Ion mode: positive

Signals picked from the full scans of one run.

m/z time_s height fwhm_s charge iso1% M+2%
141.001 820 3.7e1 19 - - -
186.990 821 3.1e1 4 - - -
101.971 822 5.1e0 4 - - -
312.266 822 1.2e1 4 - - -
313.910 822 1.1e1 8 - - -
114.019 822 9.7e0 8 - - -
137.971 822 8.1e0 3 - - -
146.984 822 6.9e0 4 - - -
142.992 823 2.2e1 7 - - -
167.991 823 8.1e0 4 - - -
113.517 823 9.1e0 4 - - -
125.972 824 1.3e1 6 - - -
156.996 824 1.0e1 4 - - -
140.999 824 4.4e1 11 - - -
243.891 824 3.9e1 7 - - -
102.095 824 1.2e1 4 - - -
101.013 827 1.2e1 8 - - -
196.001 827 6.1e0 5 - - -
795.537 827 5.1e0 5 - - -
125.969 828 1.0e1 3 - - -
111.978 828 6.1e0 4 - - -
182.202 828 8.1e0 7 - - -
243.894 829 4.3e1 3 - - -
158.989 829 1.0e1 5 - - -
102.132 829 1.0e1 9 - - -
161.976 829 6.1e0 3 - - -
154.975 830 1.8e1 6 - - -
313.903 830 6.1e0 4 - - -
113.020 830 3.4e1 15 - - -
165.988 830 1.7e1 9 - - -
140.954 830 5.1e0 4 - - -
101.072 831 1.9e1 5 - - -
313.912 831 9.9e0 4 - - -
137.975 832 1.2e1 6 - - -
540.443 832 6.1e0 6 - - -
110.522 832 5.1e0 3 - - -
142.959 832 7.3e0 3 - - -
186.988 834 3.1e1 7 - - -
115.967 834 2.8e1 11 - - -
149.021 834 6.1e0 4 - - -
138.984 834 2.2e1 4 - - -
101.510 835 1.4e1 17 - - -
102.093 835 1.0e1 3 - - -
158.968 835 1.2e1 4 - - -
102.134 835 1.0e1 3 - - -
284.927 836 1.7e1 5 - - -
140.999 838 4.0e1 4 - - -
113.964 838 1.7e1 4 - - -
256.915 838 1.1e1 6 - - -
663.480 838 9.1e0 3 - - -
145.959 839 3.1e1 7 - - -
245.886 839 2.2e1 5 - - -
256.922 840 1.5e1 5 - - -
137.972 840 1.1e1 8 - - -
311.259 840 9.1e0 6 - - -
707.500 840 9.0e0 2 - - -
108.022 840 5.1e0 7 - - -
658.509 841 1.1e1 3 - - -
614.483 841 1.0e1 4 - - -
243.895 842 4.2e1 4 - - -
100.962 842 1.2e1 5 - - -
354.940 842 8.1e0 5 - - -
295.896 842 6.1e0 6 - - -
224.000 842 3.7e1 4 - - -
145.963 842 3.3e1 4 - - -
141.960 842 2.5e1 5 - - -
165.994 842 2.2e1 6 - - -
142.996 842 2.0e1 19 - - -
186.982 843 3.3e1 3 - - -
443.348 843 1.3e1 3 - - -
646.631 843 5.1e0 4 - - -
746.568 844 1.0e1 6 - - -
141.991 844 3.5e1 4 - - -
448.259 845 2.3e1 5 - - -
137.970 845 1.9e1 4 - - -
639.132 845 1.0e1 5 - - -
391.298 845 6.1e0 4 - - -
578.570 845 6.1e0 7 - - -
153.968 846 8.1e0 5 - - -
747.554 846 5.1e0 3 - - -
109.523 846 5.1e0 3 - - -
186.989 846 3.7e1 4 - - -
540.205 847 1.1e1 9 - - -
224.990 847 6.1e0 3 - - -
448.267 847 3.6e1 3 - - -
114.018 847 1.2e1 12 - - -
578.199 847 8.1e0 6 - - -
595.597 847 7.5e0 5 - - -
290.617 848 1.4e1 5 - - -
243.890 848 4.6e1 4 - - -
156.992 848 1.1e1 4 - - -
311.263 849 3.2e1 5 - - -
154.974 849 1.6e1 10 - - -
271.102 849 1.5e1 7 - - -
562.521 849 6.6e0 4 - - -
138.977 849 1.5e1 9 - - -
117.965 849 1.2e1 14 - - -
242.892 850 5.1e0 4 - - -
128.953 850 5.1e0 5 - - -
648.652 850 5.1e0 6 - - -
505.265 851 3.2e1 9 - - -
145.964 851 2.9e1 4 - - -
438.403 851 1.0e1 4 - - -
140.963 851 8.5e0 4 - - -
480.450 851 7.1e0 3 - - -
102.088 851 5.4e0 6 - - -
101.511 852 1.6e1 16 - - -
113.966 852 1.4e1 6 - - -
302.988 852 1.2e1 5 - - -
313.918 852 1.2e1 5 - - -
590.577 852 8.9e0 6 - - -
146.993 852 6.8e0 5 - - -
156.995 853 1.5e1 3 - - -
258.904 853 9.7e0 5 - - -
284.916 854 2.2e1 3 - - -
144.985 854 1.6e1 3 - - -
113.970 854 1.5e1 6 - - -
546.511 854 1.0e1 3 - - -
537.188 854 9.2e0 4 - - -
141.987 854 4.1e1 11 - - -
223.999 854 3.4e1 5 - - -
454.444 854 1.1e1 13 - - -
102.133 854 1.0e1 8 - - -
112.970 854 9.1e0 6 - - -
125.976 854 8.9e0 5 - - -
541.196 855 1.8e1 5 - - -
102.508 855 5.1e0 7 - - -
570.458 855 1.2e1 5 - - -
312.260 856 1.0e1 5 - - -
648.664 856 7.1e0 7 - - -
284.924 856 2.5e1 6 - - -
633.412 856 1.4e1 5 - - -
101.506 856 1.1e1 4 - - -
642.588 857 6.5e0 3 - - -
163.988 857 5.1e0 5 - - -
186.987 857 3.3e1 8 - - -
142.995 857 2.0e1 8 - - -
487.363 858 1.3e1 5 - - -
548.544 858 6.1e0 3 - - -
313.285 859 3.2e1 5 - - -
575.406 859 1.3e1 6 - - -
540.213 859 1.0e1 6 - - -
578.190 859 1.1e1 4 - - -
156.989 859 9.1e0 5 - - -
509.506 859 7.1e0 2 - - -
101.965 859 6.1e0 4 - - -
619.445 860 7.1e0 4 - - -
158.988 860 6.1e0 4 - - -
101.010 861 1.1e1 8 - - -
114.020 861 1.2e1 3 - - -
161.974 861 8.1e0 4 - - -
286.913 862 1.0e1 6 - - -
564.562 862 9.1e0 4 - - -
140.469 862 6.1e0 3 - - -
223.993 862 3.8e1 10 - - -
312.271 862 8.1e0 3 - - -
245.888 863 2.9e1 3 - - -
658.514 863 7.1e0 5 - - -
270.100 863 3.3e1 13 - - -
422.393 863 1.7e1 7 - - -
311.263 864 3.5e1 6 - - -
113.967 864 1.2e1 7 - - -
185.998 864 1.0e1 6 - - -
115.968 864 2.4e1 15 - - -
452.411 864 1.3e1 4 - - -
539.201 865 3.3e1 6 - - -
639.151 865 1.3e1 5 - - -
546.488 865 7.1e0 5 - - -
448.261 865 2.5e1 5 - - -
154.980 865 1.6e1 5 - - -
495.467 865 7.8e0 2 - - -
137.968 866 2.0e1 2 - - -
144.992 866 1.3e1 5 - - -
508.487 866 1.0e1 2 - - -
188.986 866 8.1e0 4 - - -
128.958 866 7.1e0 5 - - -
141.959 867 3.0e1 4 - - -
540.196 867 1.0e1 4 - - -
182.966 867 4.7e1 3 - - -
142.994 867 2.6e1 6 - - -
314.284 867 1.4e1 4 - - -
483.272 867 1.2e1 5 - - -
102.130 867 1.2e1 5 - - -
117.958 867 1.0e1 5 - - -
399.314 867 8.1e0 7 - - -
256.926 868 1.7e1 10 - - -
338.351 868 1.4e1 6 - - -
578.572 868 1.1e1 7 - - -
594.616 868 1.0e1 3 - - -
102.508 868 5.1e0 4 - - -
125.970 868 1.1e1 5 - - -
687.127 868 9.1e0 6 - - -
504.471 868 6.9e0 4 - - -
145.961 869 2.7e1 19 - - -
507.274 869 1.4e1 4 - - -
658.511 869 9.1e0 4 - - -
110.020 869 1.8e1 4 - - -
113.971 869 1.4e1 4 - - -
153.967 869 7.4e0 3 - - -
546.510 870 8.1e0 6 - - -
149.029 870 1.0e1 6 - - -
687.144 870 8.1e0 6 - - -
466.439 871 1.7e1 4 - - -
467.275 871 1.7e1 3 - - -
302.986 871 1.5e1 4 - - -
223.997 872 3.6e1 15 - - -
618.618 872 1.0e1 4 - - -
101.513 872 1.4e1 7 - - -
313.911 872 1.2e1 5 - - -
548.528 873 1.0e1 3 - - -
619.431 873 7.2e0 3 - - -
100.958 873 1.0e1 4 - - -
311.268 874 3.3e1 7 - - -
138.978 874 1.6e1 3 - - -
482.481 874 1.2e1 6 - - -
114.018 874 1.1e1 4 - - -
178.993 874 8.1e0 4 - - -
621.620 874 6.1e0 4 - - -
142.998 874 2.1e1 4 - - -
102.131 874 1.2e1 4 - - -
487.347 874 7.1e0 6 - - -
539.197 875 3.0e1 12 - - -
646.610 875 5.1e0 5 - - -
483.482 875 8.1e0 5 - - -
157.001 875 7.8e0 4 - - -
113.512 875 5.1e0 4 - - -
541.207 876 1.8e1 7 - - -
490.438 876 9.3e0 5 - - -
241.892 876 2.5e1 8 - - -
508.480 876 1.5e1 5 - - -
685.137 876 7.1e0 5 - - -
256.276 877 2.9e1 8 - - -
270.101 877 1.9e1 3 - - -
140.962 877 1.1e1 2 - - -
576.573 877 1.1e1 6 - - -
286.914 877 1.6e1 5 - - -
100.011 877 1.5e1 6 - - -
541.217 878 2.1e1 4 - - -
137.971 878 1.1e1 8 - - -
588.532 878 1.0e1 7 - - -
293.895 878 9.1e0 4 - - -
544.474 878 8.0e0 7 - - -
223.994 879 3.7e1 4 - - -
311.264 879 2.5e1 9 - - -
578.559 879 1.3e1 4 - - -
156.996 879 1.0e1 6 - - -
102.132 879 1.0e1 3 - - -
101.076 879 2.9e1 4 - - -
245.889 879 2.7e1 11 - - -
467.277 879 1.1e1 4 - - -
367.627 880 1.0e1 3 - - -
737.370 880 8.1e0 5 - - -
659.294 880 2.0e1 4 - - -
548.531 880 1.2e1 5 - - -
113.964 880 1.2e1 5 - - -
144.985 881 1.5e1 3 - - -
560.527 881 1.1e1 3 - - -
117.965 881 1.1e1 6 - - -
185.991 881 1.0e1 4 - - -
521.481 881 7.1e0 4 - - -
606.605 881 1.8e1 3 - - -
466.440 881 1.6e1 7 - - -
554.499 881 1.0e1 5 - - -
535.514 881 9.4e0 3 - - -
147.961 881 5.1e0 3 - - -
670.642 881 5.1e0 3 - - -
496.500 882 1.9e1 4 - - -
165.996 882 1.8e1 6 - - -
532.483 882 7.1e0 7 - - -
186.983 882 3.8e1 8 - - -
101.072 882 2.7e1 10 - - -
542.204 882 1.0e1 8 - - -
100.958 882 9.1e0 6 - - -
628.566 882 8.1e0 6 - - -
928.261 882 7.1e0 4 - - -
630.593 883 1.1e1 6 - - -
478.448 883 1.0e1 3 - - -
354.933 883 9.1e0 6 - - -
609.606 883 8.0e0 6 - - -
495.490 884 1.1e1 3 - - -
485.286 884 8.1e0 3 - - -
144.984 884 1.9e1 2 - - -
100.962 884 1.1e1 4 - - -
113.969 884 1.0e1 3 - - -
290.616 884 9.1e0 7 - - -
286.915 885 1.8e1 5 - - -
552.553 885 1.6e1 9 - - -
554.572 885 1.4e1 6 - - -
109.517 885 8.5e0 4 - - -
146.981 885 7.1e0 4 - - -
271.094 885 1.2e1 3 - - -
591.567 885 6.1e0 3 - - -
145.961 886 2.7e1 5 - - -
117.960 886 1.0e1 6 - - -
101.509 886 1.3e1 15 - - -
570.467 886 7.6e0 4 - - -
505.264 887 2.2e1 4 - - -
538.531 887 1.6e1 6 - - -
542.225 887 7.1e0 9 - - -
241.894 887 2.4e1 3 - - -
578.576 887 2.1e1 6 - - -
494.477 887 2.0e1 3 - - -
142.995 888 2.6e1 3 - - -
144.990 888 2.3e1 3 - - -
594.601 888 1.8e1 4 - - -
285.923 888 9.1e0 5 - - -
704.682 888 8.1e0 5 - - -
637.661 888 6.1e0 3 - - -
492.459 888 2.0e1 4 - - -
510.499 888 1.9e1 3 - - -
125.969 888 9.1e0 6 - - -
634.642 889 1.4e1 6 - - -
641.130 889 1.0e1 4 - - -
103.962 889 6.8e0 4 - - -
637.304 889 2.1e1 7 - - -
606.597 889 2.0e1 5 - - -
549.510 889 6.1e0 5 - - -
574.530 890 1.5e1 7 - - -
178.993 890 1.3e1 6 - - -
635.652 890 1.1e1 3 - - -
504.475 890 1.0e1 4 - - -
497.498 890 8.6e0 4 - - -
678.692 890 8.3e0 7 - - -
555.557 890 7.1e0 5 - - -
560.522 891 2.0e1 3 - - -
113.968 891 1.3e1 3 - - -
607.622 891 9.1e0 3 - - -
186.987 891 3.8e1 9 - - -
246.894 891 8.1e0 4 - - -
103.958 891 8.1e0 4 - - -
442.456 892 8.1e0 4 - - -
283.285 892 1.0e1 7 - - -
313.277 893 2.9e1 4 - - -
534.511 893 1.8e1 3 - - -
468.467 893 1.8e1 8 - - -
582.602 893 1.6e1 5 - - -
569.589 893 9.1e0 7 - - -
115.971 893 3.3e1 19 - - -
564.566 893 2.1e1 3 - - -
149.028 893 8.1e0 4 - - -
114.020 894 1.7e1 4 - - -
492.453 894 1.5e1 4 - - -
531.481 894 9.1e0 3 - - -
215.901 895 6.4e0 4 - - -
927.248 895 5.1e0 3 - - -
113.970 895 1.8e1 4 - - -
684.648 895 8.8e0 4 - - -
686.648 896 1.4e1 5 - - -
117.961 896 1.8e1 4 - - -
508.487 896 1.7e1 4 - - -
611.642 896 1.1e1 4 - - -
490.443 896 7.1e0 6 - - -
606.605 897 2.3e1 8 - - -
520.495 897 1.7e1 12 - - -
506.484 897 1.7e1 9 - - -
618.599 897 1.3e1 4 - - -
726.686 897 7.1e0 4 - - -
482.473 898 2.4e1 8 - - -
604.588 898 2.2e1 6 - - -
574.548 898 1.4e1 2 - - -
102.096 898 1.4e1 5 - - -
112.969 898 9.9e0 7 - - -
492.461 899 1.7e1 7 - - -
621.635 899 1.5e1 5 - - -
182.196 899 1.4e1 8 - - -
537.530 899 1.2e1 3 - - -
165.994 899 3.6e1 5 - - -
521.486 899 1.3e1 7 - - -
593.599 899 1.1e1 6 - - -
549.539 899 1.1e1 6 - - -
692.685 899 9.1e0 5 - - -
256.914 900 2.7e1 6 - - -
114.022 900 1.9e1 5 - - -
541.214 900 1.2e1 6 - - -
672.656 900 1.0e1 4 - - -
576.535 900 1.6e1 5 - - -
603.563 900 1.0e1 4 - - -
611.630 900 8.1e0 6 - - -
117.964 901 2.2e1 4 - - -
553.554 901 1.4e1 5 - - -
313.916 901 2.0e1 7 - - -
534.520 902 2.2e1 4 - - -
101.969 902 1.0e1 5 - - -
546.500 902 1.9e1 4 - - -
109.525 902 7.1e0 4 - - -
100.075 902 5.1e0 3 - - -
338.347 903 2.4e1 5 - - -
606.621 903 2.2e1 4 - - -
271.246 903 1.6e1 5 - - -
572.522 903 1.4e1 4 - - -
593.588 903 1.3e1 5 - - -
504.450 903 1.1e1 5 - - -
244.890 903 2.2e1 5 - - -
509.500 903 1.3e1 9 - - -
618.604 904 1.7e1 4 - - -
603.580 904 1.2e1 5 - - -
438.403 904 7.1e0 4 - - -
172.994 904 7.1e0 3 - - -
622.628 904 2.5e1 9 - - -
538.542 904 2.5e1 5 - - -
